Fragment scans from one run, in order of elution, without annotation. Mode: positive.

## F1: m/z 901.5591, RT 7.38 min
(623.512) 15,
(624.490) 20,
(624.497) 30,
(624.504) 40,
(624.515) 40,
(624.525) 30,
(884.510) 20,
(884.523) 30,
(884.540) 40,
(884.565) 20,
(901.547) 60,
(901.560) 65,
(901.572) 100

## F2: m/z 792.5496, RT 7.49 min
(184.064) 4,
(792.548) 52,
(792.560) 100

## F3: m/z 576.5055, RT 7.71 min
(311.247) 5,
(454.857) 5,
(454.938) 5,
(488.848) 5,
(518.274) 5,
(518.396) 5,
(532.872) 5,
(541.372) 5,
(559.140) 5,
(559.447) 5,
(574.587) 5,
(574.705) 5,
(576.498) 53,
(576.508) 100

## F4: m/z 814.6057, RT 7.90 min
(756.542) 64,
(756.550) 64,
(756.561) 51,
(756.569) 47,
(756.581) 25,
(814.602) 100,
(814.610) 56

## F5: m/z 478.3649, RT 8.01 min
(59.060) 5,
(88.109) 23,
(88.112) 47,
(88.117) 61,
(264.936) 5,
(280.206) 5,
(292.963) 5,
(478.365) 38,
(478.371) 100

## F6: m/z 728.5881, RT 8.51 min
(177.108) 5,
(184.072) 5,
(728.582) 67,
(728.590) 100

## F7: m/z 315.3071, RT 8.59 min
(248.240) 6,
(248.247) 12,
(266.253) 4,
(266.260) 10,
(298.271) 12,
(298.279) 37,
(298.291) 17,
(315.303) 71,
(315.311) 100

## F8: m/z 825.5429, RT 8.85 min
(767.573) 13,
(790.559) 10,
(823.446) 6,
(825.535) 100,
(825.548) 90

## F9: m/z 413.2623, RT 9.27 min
(59.060) 3,
(242.022) 3,
(299.224) 3,
(301.146) 6,
(322.972) 3,
(331.230) 3,
(353.174) 3,
(353.246) 3,
(413.258) 83,
(413.267) 100

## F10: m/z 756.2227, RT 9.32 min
(184.075) 100,
(729.596) 100,
(731.574) 100,
(732.553) 100,
(751.589) 100,
(752.573) 100,
(753.581) 100,
(754.384) 100

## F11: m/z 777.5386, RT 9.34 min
(773.569) 6,
(775.625) 5,
(777.539) 100,
(777.547) 100

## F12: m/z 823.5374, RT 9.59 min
(185.087) 5,
(733.561) 9,
(765.600) 9,
(780.528) 9,
(782.539) 9,
(823.526) 47,
(823.534) 61,
(823.547) 100

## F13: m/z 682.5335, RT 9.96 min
(155.095) 5,
(337.264) 20,
(337.272) 15,
(337.280) 29,
(647.497) 10,
(665.503) 10,
(682.530) 100

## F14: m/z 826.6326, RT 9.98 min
(768.547) 34,
(768.559) 39,
(768.571) 100,
(768.583) 96,
(768.591) 48,
(768.614) 35,
(784.580) 30,
(784.600) 43,
(826.636) 89,
(826.644) 74

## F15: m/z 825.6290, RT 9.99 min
(766.579) 7,
(767.542) 19,
(767.557) 45,
(767.565) 51,
(767.573) 54,
(767.589) 52,
(767.608) 16,
(825.625) 100,
(825.637) 54

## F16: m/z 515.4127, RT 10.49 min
(143.012) 17,
(143.016) 12,
(329.202) 14,
(329.210) 23,
(329.215) 29,
(347.220) 6,
(515.412) 100

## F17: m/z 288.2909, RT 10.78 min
(57.073) 4,
(57.085) 4,
(159.136) 8,
(213.165) 8,
(218.212) 8,
(271.256) 46,
(271.266) 38,
(288.289) 42,
(288.294) 100

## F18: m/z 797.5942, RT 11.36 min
(786.571) 56,
(786.587) 100,
(786.603) 64,
(786.619) 52,
(797.586) 74,
(797.594) 74,
(797.602) 71

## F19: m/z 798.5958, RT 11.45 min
(787.572) 20,
(787.580) 27,
(787.592) 48,
(787.604) 38,
(787.616) 12,
(787.631) 15,
(788.611) 10,
(798.586) 100,
(798.598) 59,
(798.606) 80

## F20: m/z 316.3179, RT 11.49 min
(256.964) 9,
(267.264) 9,
(281.241) 9,
(299.246) 9,
(299.280) 18,
(299.288) 36,
(304.337) 4,
(316.315) 100

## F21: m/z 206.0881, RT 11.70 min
(146.913) 16,
(149.020) 47,
(149.025) 31,
(149.029) 26,
(150.024) 100,
(150.029) 79,
(150.032) 37,
(206.086) 16,
(206.090) 26

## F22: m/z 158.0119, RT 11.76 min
(54.988) 4,
(98.960) 12,
(98.974) 70,
(98.978) 47,
(98.984) 17,
(126.969) 4,
(158.010) 100,
(158.015) 63

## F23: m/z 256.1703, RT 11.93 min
(89.058) 10,
(127.084) 10,
(239.140) 40,
(239.144) 45,
(239.149) 100,
(239.247) 5,
(240.288) 5,
(240.928) 5,
(256.167) 35,
(256.171) 35

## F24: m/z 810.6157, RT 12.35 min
(184.075) 8,
(752.548) 16,
(810.610) 100,
(810.618) 99

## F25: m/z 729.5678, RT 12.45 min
(133.088) 5,
(573.192) 5,
(580.164) 5,
(587.535) 5,
(729.568) 100,
(729.575) 94

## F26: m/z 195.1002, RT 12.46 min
(81.075) 24,
(89.059) 100,
(133.081) 49,
(133.086) 76,
(195.098) 49

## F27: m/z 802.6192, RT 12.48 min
(186.080) 6,
(741.173) 6,
(742.497) 6,
(752.537) 6,
(802.614) 100

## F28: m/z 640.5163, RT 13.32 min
(111.880) 5,
(623.508) 10,
(640.511) 35,
(640.518) 100

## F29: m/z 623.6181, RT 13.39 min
(59.061) 5,
(59.066) 5,
(59.070) 5,
(369.114) 5,
(623.615) 92,
(623.625) 100

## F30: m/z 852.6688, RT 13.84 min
(681.515) 3,
(835.630) 6,
(852.657) 76,
(852.666) 76,
(852.678) 100

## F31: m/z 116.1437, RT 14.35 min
(74.099) 11,
(116.143) 100

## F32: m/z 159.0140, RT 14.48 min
(54.991) 11,
(97.991) 7,
(98.971) 44,
(98.974) 74,
(98.977) 100,
(98.980) 67,
(99.976) 7,
(159.011) 18,
(159.015) 25

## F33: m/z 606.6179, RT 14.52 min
(588.570) 13,
(606.620) 100

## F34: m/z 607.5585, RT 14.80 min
(547.935) 8,
(607.554) 58,
(607.561) 58,
(607.568) 100

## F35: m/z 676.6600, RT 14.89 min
(658.512) 6,
(658.621) 21,
(658.635) 58,
(658.650) 58,
(658.661) 55,
(658.675) 24,
(658.682) 21,
(676.655) 100,
(676.666) 88

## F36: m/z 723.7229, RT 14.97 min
(723.440) 12,
(723.475) 16,
(723.494) 16,
(723.535) 16,
(723.596) 20,
(723.619) 41,
(723.627) 98,
(723.638) 81,
(723.657) 100,
(723.680) 33,
(723.695) 77,
(723.703) 86,
(723.710) 50,
(723.718) 55,
(723.725) 76,
(723.741) 29,
(723.752) 29

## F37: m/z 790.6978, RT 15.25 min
(519.442) 10,
(790.690) 100,
(790.698) 77

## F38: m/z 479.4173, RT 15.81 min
(59.064) 14,
(59.070) 10,
(84.089) 10,
(88.112) 90,
(88.115) 100,
(89.114) 28,
(89.120) 23,
(479.422) 23

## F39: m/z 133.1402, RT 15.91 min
(55.019) 5,
(58.065) 5,
(62.065) 5,
(72.093) 5,
(73.009) 5,
(73.085) 5,
(77.008) 5,
(86.097) 5,
(86.101) 11,
(87.095) 17,
(87.102) 17,
(87.106) 11,
(87.108) 11,
(88.019) 11,
(114.994) 11,
(116.141) 5,
(133.140) 100,
(133.143) 89

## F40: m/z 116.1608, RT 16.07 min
(72.082) 5,
(74.098) 100

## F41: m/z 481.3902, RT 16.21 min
(59.068) 5,
(481.385) 50,
(481.391) 67,
(481.397) 100

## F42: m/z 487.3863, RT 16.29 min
(429.265) 100,
(429.276) 100,
(429.288) 56

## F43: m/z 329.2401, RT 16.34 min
(98.981) 31,
(174.990) 31,
(176.983) 31,
(177.000) 23,
(250.990) 38,
(252.991) 31,
(253.004) 31,
(329.242) 100

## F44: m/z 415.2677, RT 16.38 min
(59.063) 9,
(357.142) 9,
(415.265) 52,
(415.271) 100

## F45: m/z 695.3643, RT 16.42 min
(695.104) 7,
(695.156) 7,
(695.220) 7,
(695.287) 11,
(695.328) 25,
(695.339) 57,
(695.346) 54,
(695.365) 100,
(695.398) 21,
(695.410) 11,
(695.484) 7,
(695.521) 7,
(695.577) 14,
(695.682) 7

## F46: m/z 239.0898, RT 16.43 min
(138.000) 34,
(161.999) 22,
(179.017) 20,
(179.022) 55,
(179.026) 100,
(180.996) 22

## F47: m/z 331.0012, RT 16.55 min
(98.984) 26,
(174.991) 19,
(176.991) 40,
(252.993) 19,
(253.005) 26,
(254.988) 19,
(271.256) 26,
(331.002) 100

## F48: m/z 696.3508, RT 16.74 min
(695.944) 10,
(696.130) 20,
(696.279) 20,
(696.339) 55,
(696.354) 100,
(696.369) 55,
(696.380) 70,
(696.395) 20,
(696.425) 20,
(696.469) 15,
(696.510) 15,
(696.544) 15,
(696.592) 10,
(696.600) 15,
(696.839) 10

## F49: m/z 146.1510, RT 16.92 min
(58.065) 5,
(58.070) 5,
(59.059) 5,
(86.058) 5,
(86.096) 5,
(86.109) 5,
(100.109) 5,
(100.113) 10,
(104.045) 5,
(104.105) 5,
(104.114) 5,
(104.989) 10,
(128.067) 5,
(129.154) 5,
(146.152) 100

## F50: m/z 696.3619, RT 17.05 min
(679.440) 8,
(696.356) 100,
(696.364) 75

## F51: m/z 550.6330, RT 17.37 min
(344.976) 9,
(550.637) 100

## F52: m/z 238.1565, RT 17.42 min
(84.083) 24,
(178.022) 38,
(178.028) 68,
(196.146) 24,
(238.154) 100,
(238.158) 68

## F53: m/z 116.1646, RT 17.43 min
(72.083) 6,
(74.098) 100

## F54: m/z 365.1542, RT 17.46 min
(59.063) 5,
(307.195) 10,
(365.156) 100

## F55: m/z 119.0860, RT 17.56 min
(60.050) 22,
(87.100) 13,
(91.050) 31,
(91.054) 56,
(91.057) 35,
(119.085) 83,
(119.088) 100

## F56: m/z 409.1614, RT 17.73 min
(244.952) 9,
(351.170) 9,
(392.271) 9,
(392.285) 19,
(409.158) 76,
(409.164) 100

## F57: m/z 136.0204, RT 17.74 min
(59.047) 4,
(73.067) 4,
(74.068) 4,
(80.052) 4,
(88.029) 4,
(89.059) 4,
(90.064) 4,
(91.054) 7,
(91.069) 4,
(94.896) 4,
(108.089) 4,
(109.082) 4,
(118.069) 4,
(119.034) 4,
(136.018) 59,
(136.022) 100

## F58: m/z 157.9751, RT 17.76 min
(98.976) 100,
(157.978) 13

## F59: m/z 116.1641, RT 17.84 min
(72.082) 5,
(74.098) 100

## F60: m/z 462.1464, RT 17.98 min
(341.010) 12,
(341.023) 20,
(429.079) 24,
(429.088) 28,
(429.112) 16,
(445.095) 16,
(445.107) 36,
(445.116) 76,
(445.125) 80,
(445.133) 48,
(462.150) 100

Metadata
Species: Homo sapiens
Preparation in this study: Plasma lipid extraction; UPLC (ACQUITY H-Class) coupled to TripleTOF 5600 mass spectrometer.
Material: plasma
Dataset: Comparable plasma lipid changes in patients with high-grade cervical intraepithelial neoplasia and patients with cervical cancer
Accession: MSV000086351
